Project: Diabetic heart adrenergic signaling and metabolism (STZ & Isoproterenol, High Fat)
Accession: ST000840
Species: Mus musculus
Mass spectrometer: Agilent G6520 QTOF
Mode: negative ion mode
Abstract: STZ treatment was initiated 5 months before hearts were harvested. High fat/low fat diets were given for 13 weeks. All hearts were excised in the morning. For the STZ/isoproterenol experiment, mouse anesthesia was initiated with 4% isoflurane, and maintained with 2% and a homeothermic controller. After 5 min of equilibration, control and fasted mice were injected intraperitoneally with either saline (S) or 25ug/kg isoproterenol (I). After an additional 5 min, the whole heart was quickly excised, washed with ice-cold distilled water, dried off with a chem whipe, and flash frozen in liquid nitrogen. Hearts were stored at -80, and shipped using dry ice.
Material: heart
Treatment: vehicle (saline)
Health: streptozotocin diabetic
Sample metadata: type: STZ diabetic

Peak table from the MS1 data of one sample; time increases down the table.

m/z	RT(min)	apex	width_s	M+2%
307.054	12.60	1.6e3	5	-
384.710	12.60	9.9e2	19	-
363.058	12.62	1.3e3	34	-
248.961	12.62	1.1e3	49	-
433.271	12.62	8.9e2	9	-
249.016	12.62	8.9e2	9	-
959.949	12.63	1.1e3	13	-
334.808	12.63	1.0e3	8	-
360.783	12.63	8.2e2	8	-
280.831	12.65	9.7e2	60	-
846.469	12.65	8.8e2	7	-
165.031	12.67	2.9e3	10	-
444.116	12.67	8.3e2	54	-
260.867	12.68	1.5e3	59	-
443.114	12.70	1.6e3	112	-
470.235	12.70	8.8e2	59	-
312.777	12.72	1.9e3	13	-
416.742	12.72	1.2e3	78	-
225.087	12.73	2.1e3	27	-
352.767	12.73	1.6e3	88	-
114.973	12.73	1.4e3	95	-
286.795	12.73	1.0e3	80	-
111.012	12.73	8.6e2	15	-
276.840	12.75	3.0e3	97	-
248.962	12.75	1.1e3	78	-
134.928	12.75	8.7e2	21	-
294.808	12.76	3.8e3	102	-
228.836	12.76	1.5e3	95	-
358.784	12.78	2.5e3	77	-
370.738	12.78	1.2e3	40	-
310.781	12.81	2.8e3	78	-
368.740	12.81	1.8e3	85	-
222.874	12.81	1.8e3	100	-
196.912	12.81	1.1e3	24	-
517.260	12.81	8.2e2	19	-
230.900	12.83	1.1e3	49	-
192.946	12.83	1.0e3	87	-
252.879	12.83	8.4e2	31	-
441.115	12.85	3.3e3	115	-
308.084	12.85	3.0e3	10	-
864.539	12.85	1.2e3	71	-
490.674	12.85	1.0e3	27	-
156.904	12.88	1.7e3	101	-
342.810	12.90	1.6e3	94	-
72.965	12.90	1.5e3	93	-
172.992	12.90	1.1e3	10	-
488.678	12.90	8.7e2	27	-
296.804	12.91	1.9e3	87	-
426.699	12.91	9.3e2	53	-
292.814	12.93	3.0e3	66	-
188.894	12.93	1.7e3	46	-
434.713	12.93	9.2e2	49	-
283.251	12.96	2.1e3	76	-
282.239	12.96	9.2e2	37	-
820.544	12.96	8.5e2	11	-
489.252	12.96	8.4e2	25	-
195.040	12.98	3.7e3	17	-
290.073	12.98	2.3e3	10	-
304.763	12.98	1.1e3	32	-
337.063	12.98	9.4e2	9	-
132.931	13.00	2.8e3	113	-
238.848	13.00	2.7e3	91	-
312.779	13.00	1.8e3	55	-
442.117	13.00	1.3e3	74	-
302.767	13.00	8.6e2	42	-
442.669	13.00	8.1e2	46	-
360.779	13.01	9.9e2	23	-
138.933	13.03	4.3e3	134	-
145.051	13.03	1.4e3	62	-
215.022	13.03	1.1e3	52	-
384.713	13.03	9.9e2	44	-
414.747	13.05	8.4e2	46	-
270.835	13.06	1.1e3	55	-
230.833	13.08	1.7e3	108	-
350.771	13.08	1.7e3	78	-
433.272	13.10	1.0e3	22	-
336.797	13.10	1.0e3	75	-
408.740	13.11	8.9e2	45	-
60.989	13.13	2.0e3	96	-
366.744	13.13	1.3e3	78	-
354.763	13.15	8.7e2	17	-
134.884	13.16	9.4e2	11	-
844.533	13.16	8.9e2	16	-
280.223	13.18	1.3e3	82	-
489.261	13.18	1.1e3	15	-
214.861	13.18	1.0e3	28	-
116.958	13.20	2.0e3	69	-
136.928	13.21	9.8e2	46	-
230.900	13.21	8.9e2	37	-
472.233	13.21	8.7e2	34	-
307.101	13.25	1.3e3	12	-
529.267	13.25	8.9e2	88	-
117.011	13.26	1.6e3	13	-
247.029	13.26	1.3e3	20	-
405.141	13.26	1.2e3	92	-
461.252	13.26	8.4e2	67	-
260.102	13.28	1.5e3	11	-
114.919	13.28	1.5e3	110	-
370.741	13.28	8.8e2	11	-
470.238	13.30	9.5e2	21	-
